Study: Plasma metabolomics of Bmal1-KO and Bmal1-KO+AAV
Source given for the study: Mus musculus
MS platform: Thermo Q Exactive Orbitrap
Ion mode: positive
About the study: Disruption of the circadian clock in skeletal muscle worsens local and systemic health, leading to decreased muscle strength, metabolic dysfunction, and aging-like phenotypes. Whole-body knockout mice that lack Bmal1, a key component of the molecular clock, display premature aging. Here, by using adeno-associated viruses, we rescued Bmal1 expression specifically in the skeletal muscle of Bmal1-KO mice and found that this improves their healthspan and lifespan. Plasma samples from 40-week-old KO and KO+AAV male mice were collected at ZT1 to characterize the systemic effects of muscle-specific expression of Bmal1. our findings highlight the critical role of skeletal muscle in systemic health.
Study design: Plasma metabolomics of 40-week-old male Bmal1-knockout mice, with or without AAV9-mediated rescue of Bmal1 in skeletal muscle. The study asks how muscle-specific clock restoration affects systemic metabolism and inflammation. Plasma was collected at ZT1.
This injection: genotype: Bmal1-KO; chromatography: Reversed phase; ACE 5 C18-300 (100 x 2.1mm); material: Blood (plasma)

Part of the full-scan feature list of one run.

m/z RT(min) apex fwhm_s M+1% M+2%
123.079 0.06 1.7e6 1 - -
89.507 0.06 2.2e8 1 - -
141.958 0.06 1.8e8 1 2 6
88.509 0.06 1.3e7 1 - -
90.009 0.06 1.2e7 1 - -
139.963 0.06 1.1e7 1 - -
145.954 0.06 3.9e6 1 - -
103.956 0.06 2.7e6 1 - -
100.932 0.06 2.3e6 1 - -
78.999 0.06 2.2e6 1 - -
285.892 0.06 2.2e6 1 - -
117.959 0.06 1.9e6 1 - -
288.890 0.06 1.6e6 1 - -
121.966 0.06 1.4e6 1 - -
105.954 0.06 1.3e6 1 - -
110.020 0.06 3.8e8 1 - -
98.512 0.06 3.5e8 1 - -
182.984 0.06 1.0e8 1 5 19
111.020 0.06 1.0e8 1 - -
113.964 0.06 8.9e7 1 2 6
99.512 0.06 5.7e7 1 - -
112.018 0.06 4.1e7 1 - -
98.014 0.06 3.4e7 1 - -
110.521 0.06 3.3e7 1 - -
109.522 0.06 3.1e7 1 - -
154.990 0.06 2.5e7 1 4 7
97.515 0.06 2.3e7 1 - -
109.023 0.06 2.3e7 1 - -
100.510 0.06 2.2e7 1 - -
99.014 0.06 2.2e7 1 - -
90.507 0.06 1.8e7 1 - -
144.982 0.06 1.8e7 1 5 43
77.999 0.06 1.4e7 1 - -
159.969 0.06 1.4e7 1 3 9
140.961 0.06 1.3e7 1 - -
172.956 0.06 1.3e7 1 5 -
89.009 0.06 1.2e7 1 - -
406.747 0.06 1.1e7 1 59 -
181.988 0.06 1.1e7 1 - -
420.762 0.06 8.7e6 1 53 -
186.980 0.06 8.1e6 1 5 10
111.522 0.06 7.8e6 1 - -
91.505 0.06 6.9e6 1 - -
180.989 0.06 6.7e6 1 - -
112.967 0.06 6.4e6 1 - -
407.753 0.06 6.1e6 1 38 -
113.017 0.06 5.9e6 1 - -
111.968 0.06 5.4e6 1 - -
131.974 0.06 4.2e6 1 - -
432.763 0.06 3.8e6 1 45 -
112.520 0.06 3.4e6 1 - -
100.014 0.06 3.4e6 1 - -
139.987 0.06 3.3e6 1 - -
101.509 0.06 3.2e6 1 - -
111.519 0.06 3.1e6 1 - -
117.028 0.06 3.1e6 1 - -
140.995 0.06 3.1e6 1 - -
286.891 0.06 2.9e6 1 - -
419.754 0.06 2.8e6 1 68 -
108.518 0.06 2.8e6 1 - -
138.995 0.06 2.8e6 1 - -
131.533 0.06 2.2e6 1 - -
100.011 0.06 2.2e6 1 - -
406.248 0.06 1.9e6 1 - -
152.994 0.06 1.8e6 1 - -
153.993 0.06 1.8e6 1 - -
478.329 0.06 1.7e6 1 25 -
72.937 0.06 1.7e6 1 - -
114.964 0.06 1.6e6 1 - -
124.087 0.06 1.6e6 1 - -
138.980 0.06 1.6e6 1 - -
163.990 0.06 1.5e6 1 - -
158.972 0.06 1.5e6 1 - -
77.501 0.06 1.3e6 1 - -
369.350 0.06 1.3e6 1 30 -
91.009 0.06 1.3e6 1 - -
132.531 0.06 1.3e6 1 - -
200.995 0.06 1.2e6 1 - -
142.991 0.06 1.2e6 1 - -
168.987 0.06 1.1e6 1 - -
155.974 0.06 1.1e6 1 - -
506.359 0.06 1.1e6 1 24 -
305.898 0.06 1.1e6 1 - -
223.987 0.06 1.1e6 1 9 -
434.228 0.06 5.6e6 1 32 4
758.567 0.06 3.2e6 1 44 -
786.599 0.06 2.5e6 1 56 19
760.581 0.06 1.8e6 1 37 -
338.340 0.06 1.4e6 1 25 -
810.599 0.06 1.2e6 1 46 15
83.061 0.07 1.3e6 2 - -
102.034 0.07 4.1e6 1 - -
90.526 0.07 3.7e6 4 - -
94.045 0.07 1.7e6 1 - -
82.537 0.07 1.2e6 7 - -
81.521 0.07 1.2e6 1 - -
171.992 0.07 9.4e6 2 4 -
118.086 0.07 2.8e6 36 6 -
158.961 0.08 1.2e7 3 2 -
130.966 0.08 9.6e6 2 1 -
